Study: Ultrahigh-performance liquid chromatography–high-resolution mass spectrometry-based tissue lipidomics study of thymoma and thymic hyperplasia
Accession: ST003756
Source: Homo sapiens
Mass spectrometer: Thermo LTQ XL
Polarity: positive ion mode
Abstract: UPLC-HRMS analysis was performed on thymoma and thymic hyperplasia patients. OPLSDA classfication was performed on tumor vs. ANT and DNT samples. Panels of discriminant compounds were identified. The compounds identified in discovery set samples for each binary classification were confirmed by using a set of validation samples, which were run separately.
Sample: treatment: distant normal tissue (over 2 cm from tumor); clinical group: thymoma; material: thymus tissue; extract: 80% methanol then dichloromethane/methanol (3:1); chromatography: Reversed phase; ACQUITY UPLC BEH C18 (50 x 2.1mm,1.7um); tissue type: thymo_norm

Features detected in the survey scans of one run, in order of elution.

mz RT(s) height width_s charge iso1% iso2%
904.589 494 3.4e3 8 - - -
445.399 494 2.8e3 13 - - -
429.343 495 2.9e3 10 - - -
384.336 496 1.3e4 42 - - -
761.561 496 1.1e4 17 - - -
734.613 496 8.4e3 21 - - -
111.055 496 4.5e3 41 - - -
564.534 497 1.7e4 11 - - -
760.681 497 5.4e3 7 - - -
429.370 497 3.7e3 7 - - -
798.600 497 3.6e3 9 - - -
315.571 497 3.3e3 7 - - -
1068.775 497 3.2e3 14 - - -
1001.789 497 3.0e3 6 - - -
198.105 498 1.2e4 5 - - -
760.653 498 9.8e3 11 1 48 -
760.537 498 9.3e3 14 1 67 -
748.525 498 4.9e3 20 - - -
761.511 498 4.9e3 10 - - -
876.552 498 4.4e3 11 - - -
400.271 498 3.3e3 7 - - -
760.460 498 3.0e3 7 - - -
716.523 498 3.0e3 12 - - -
760.501 499 5.3e3 7 1 57 -
760.702 499 4.1e3 8 - - -
761.536 499 4.0e3 12 - - -
772.610 499 3.5e3 11 - - -
471.415 499 3.4e3 29 - - -
760.472 499 3.3e3 8 - - -
609.591 499 3.1e3 9 - - -
768.551 499 2.9e3 14 - - -
798.539 499 2.8e3 12 - - -
782.566 500 1.9e4 15 1 42 -
199.983 500 9.4e3 17 - - -
190.149 500 7.5e3 15 - - -
565.537 500 5.7e3 12 - - -
190.400 500 3.1e3 15 - - -
761.614 501 1.4e4 14 1 22 -
116.107 501 5.7e3 10 - - -
399.770 501 5.1e3 22 - - -
383.335 501 4.8e3 28 - - -
790.671 501 4.2e3 32 - - -
966.430 501 4.2e3 7 - - -
408.335 501 3.7e3 30 - - -
618.517 501 3.6e3 7 - - -
838.620 501 3.4e3 17 - - -
274.018 501 3.2e3 24 - - -
384.335 502 1.4e4 31 1 39 -
384.365 502 6.3e3 38 - - -
429.525 502 5.4e3 14 - - -
844.536 502 5.3e3 15 - - -
160.181 502 4.9e3 19 - - -
133.105 502 3.7e3 59 - - -
848.557 502 3.0e3 16 - - -
241.610 502 2.7e3 7 - - -
757.621 503 1.4e4 15 1 54 -
760.670 503 7.6e3 12 - - -
338.327 503 6.7e3 10 - - -
338.334 503 5.7e3 42 - - -
384.320 503 4.8e3 10 - - -
832.580 503 4.6e3 19 - - -
118.122 503 4.5e3 9 - - -
676.680 503 3.5e3 34 - - -
152.947 503 3.2e3 15 - - -
639.494 504 8.3e3 15 - - -
760.492 504 4.5e3 19 - - -
683.491 504 3.0e3 8 - - -
836.615 505 3.1e4 13 - - -
655.468 505 8.0e3 14 - - -
738.543 505 7.8e3 12 - - -
835.821 505 3.7e3 11 - - -
760.692 506 5.2e3 18 - - -
124.039 506 3.2e3 15 - - -
662.571 507 2.8e4 12 1 39 -
384.372 507 6.4e3 7 - - -
640.499 507 4.1e3 13 - - -
837.618 507 1.5e4 18 - - -
810.579 507 7.6e3 17 - - -
429.386 507 3.4e3 10 - - -
445.399 507 3.3e3 36 - - -
334.112 507 3.2e3 17 - - -
161.107 507 3.1e3 21 - - -
739.546 507 3.0e3 19 - - -
656.472 507 2.9e3 18 - - -
198.108 508 1.3e4 19 - - -
158.118 508 3.7e3 33 - - -
146.117 508 2.9e3 7 - - -
702.542 509 4.2e3 10 - - -
344.228 509 3.3e3 18 - - -
186.149 509 3.0e3 21 - - -
284.295 509 2.8e3 13 - - -
431.383 509 2.8e3 13 - - -
152.070 510 7.9e3 25 - - -
151.061 510 7.2e3 11 - - -
429.529 510 5.5e3 6 - - -
520.508 510 5.3e3 14 - - -
618.519 510 3.5e3 6 - - -
157.134 510 3.4e3 25 - - -
966.434 510 3.4e3 6 - - -
760.558 511 1.1e4 6 - - -
385.341 511 5.7e3 14 - - -
432.237 511 4.5e3 27 - - -
636.556 511 4.1e3 11 - - -
737.587 511 3.7e3 6 - - -
199.979 511 3.5e3 13 - - -
199.987 511 3.4e3 5 - - -
796.620 511 2.9e3 12 - - -
429.416 512 1.1e4 11 - - -
768.600 512 4.4e3 7 - - -
429.433 512 3.6e3 17 - - -
734.539 513 3.2e3 17 - - -
145.017 513 3.0e3 23 - - -
129.102 513 2.9e3 36 - - -
734.550 514 4.1e3 21 - - -
700.545 514 3.9e3 11 - - -
385.364 514 3.2e3 14 - - -
235.181 514 2.9e3 20 - - -
471.452 514 2.7e3 14 - - -
171.992 515 6.1e3 15 - - -
429.379 515 3.7e3 14 - - -
280.264 516 3.1e3 38 - - -
198.109 517 1.0e4 9 - - -
384.371 518 5.4e3 9 - - -
746.569 518 3.1e3 21 - - -
756.589 521 8.7e3 18 - - -
429.514 521 4.1e3 6 - - -
428.390 521 3.4e3 21 - - -
537.534 522 3.8e3 12 - - -
384.336 523 1.7e4 24 - - -
429.419 523 9.0e3 40 1 21 -
384.316 523 3.0e3 8 - - -
618.498 523 2.9e3 6 - - -
384.386 523 2.9e3 13 - - -
761.626 524 3.5e3 12 - - -
757.592 525 4.5e3 14 - - -
573.444 525 2.9e3 26 - - -
812.615 526 3.8e4 17 1 45 13
786.571 526 3.1e4 17 1 49 -
786.538 526 1.1e4 8 1 54 -
739.546 526 7.2e3 15 - - -
384.328 526 7.1e3 21 - - -
787.552 526 6.6e3 15 - - -
799.920 526 4.9e3 77 - - -
760.639 526 4.2e3 8 - - -
232.049 526 3.3e3 48 - - -
139.058 526 3.3e3 87 - - -
903.572 526 3.0e3 12 - - -
786.628 527 3.3e4 15 - - -
786.561 527 2.2e4 10 1 48 -
786.651 527 1.4e4 16 - - -
199.983 527 7.9e3 26 - - -
144.102 527 5.5e3 11 - - -
385.359 527 4.7e3 18 - - -
787.679 527 4.4e3 14 - - -
218.061 527 3.0e3 30 - - -
115.086 527 3.0e3 52 - - -
676.679 527 2.9e3 30 - - -
133.105 527 2.8e3 15 - - -
768.689 528 9.3e3 26 - - -
196.904 528 3.9e3 16 - - -
424.300 528 3.2e3 10 - - -
738.542 529 1.6e4 14 - - -
196.653 529 7.1e3 18 - - -
273.494 529 5.0e3 23 - - -
753.562 529 4.7e3 11 - - -
429.367 529 4.4e3 70 - - -
824.554 529 3.8e3 18 - - -
355.368 529 3.3e3 32 - - -
768.599 529 3.1e3 9 - - -
808.581 529 1.7e4 15 1 57 -
572.441 529 8.5e3 24 - - -
780.633 529 8.1e3 42 - - -
166.086 529 5.0e3 15 - - -
384.372 529 3.7e3 7 - - -
871.555 529 3.5e3 8 - - -
380.315 529 3.4e3 18 - - -
874.573 529 3.2e3 12 - - -
188.128 529 3.0e3 25 - - -
333.335 529 2.7e3 4 - - -
942.560 529 2.7e3 7 - - -
787.573 530 1.5e4 15 1 25 -
786.671 530 1.3e4 13 1 47 -
786.525 530 1.2e4 9 1 42 -
786.678 530 9.1e3 14 - - -
412.777 530 6.8e3 16 2 58 -
902.569 530 4.8e3 22 - - -
339.333 530 4.7e3 17 - - -
151.096 530 4.4e3 36 - - -
761.560 530 3.2e3 18 - - -
786.793 530 3.0e3 9 - - -
429.432 530 3.0e3 9 - - -
198.108 531 1.1e4 8 - - -
790.611 531 5.6e3 15 - - -
429.528 531 5.0e3 18 - - -
338.325 531 4.9e3 25 - - -
786.716 531 4.8e3 14 - - -
786.496 531 4.7e3 13 - - -
429.372 531 4.4e3 31 - - -
139.123 531 3.8e3 23 - - -
786.513 531 3.7e3 21 - - -
